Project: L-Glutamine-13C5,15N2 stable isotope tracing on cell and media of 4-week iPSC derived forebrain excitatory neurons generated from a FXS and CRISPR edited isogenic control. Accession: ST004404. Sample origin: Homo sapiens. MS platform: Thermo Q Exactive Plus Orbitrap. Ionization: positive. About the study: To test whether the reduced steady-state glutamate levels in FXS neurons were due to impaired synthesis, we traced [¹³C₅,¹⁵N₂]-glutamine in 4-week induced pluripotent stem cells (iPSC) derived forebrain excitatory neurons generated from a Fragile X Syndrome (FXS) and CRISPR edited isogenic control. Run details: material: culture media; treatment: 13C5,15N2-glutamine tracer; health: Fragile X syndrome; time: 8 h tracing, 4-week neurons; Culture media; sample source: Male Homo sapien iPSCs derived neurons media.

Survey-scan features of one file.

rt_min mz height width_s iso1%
15.53 197.009 4.6e4 36 -
15.53 202.918 4.0e4 13 -
15.53 250.892 3.8e4 10 -
15.55 416.373 4.8e5 341 -
15.55 142.086 1.4e5 459 -
15.55 117.139 7.3e4 68 -
15.55 75.094 6.8e4 166 -
15.55 216.123 6.3e4 165 -
15.55 188.092 4.6e4 29 -
15.55 184.097 4.3e4 14 -
15.55 193.109 4.2e4 16 -
15.55 284.186 4.1e4 12 -
15.60 214.253 4.0e4 28 -
15.62 178.098 5.5e4 41 -
15.62 375.937 5.4e4 74 -
15.65 193.134 1.5e5 258 -
15.65 118.123 1.4e5 148 -
15.65 154.123 7.9e4 284 -
15.65 99.100 7.5e4 93 -
15.65 213.149 5.1e4 10 -
15.65 268.212 4.6e4 20 -
15.67 110.097 3.4e5 64 -
15.67 159.162 1.7e5 55 -
15.67 374.903 1.0e5 71 -
15.67 127.050 8.6e4 182 -
15.67 122.097 7.2e4 369 -
15.67 114.105 5.3e4 68 -
15.67 200.237 4.6e4 16 -
15.69 194.085 3.4e5 169 -
15.69 95.086 1.0e5 210 -
15.69 292.142 8.7e4 51 -
15.69 167.118 6.3e4 188 -
15.69 142.142 6.1e4 87 -
15.69 103.132 6.0e4 20 -
15.69 240.143 5.8e4 30 -
15.69 180.138 5.3e4 30 -
15.69 198.149 5.0e4 22 -
15.69 217.191 4.5e4 17 -
15.69 179.118 4.2e4 13 -
15.72 209.165 5.2e4 23 -
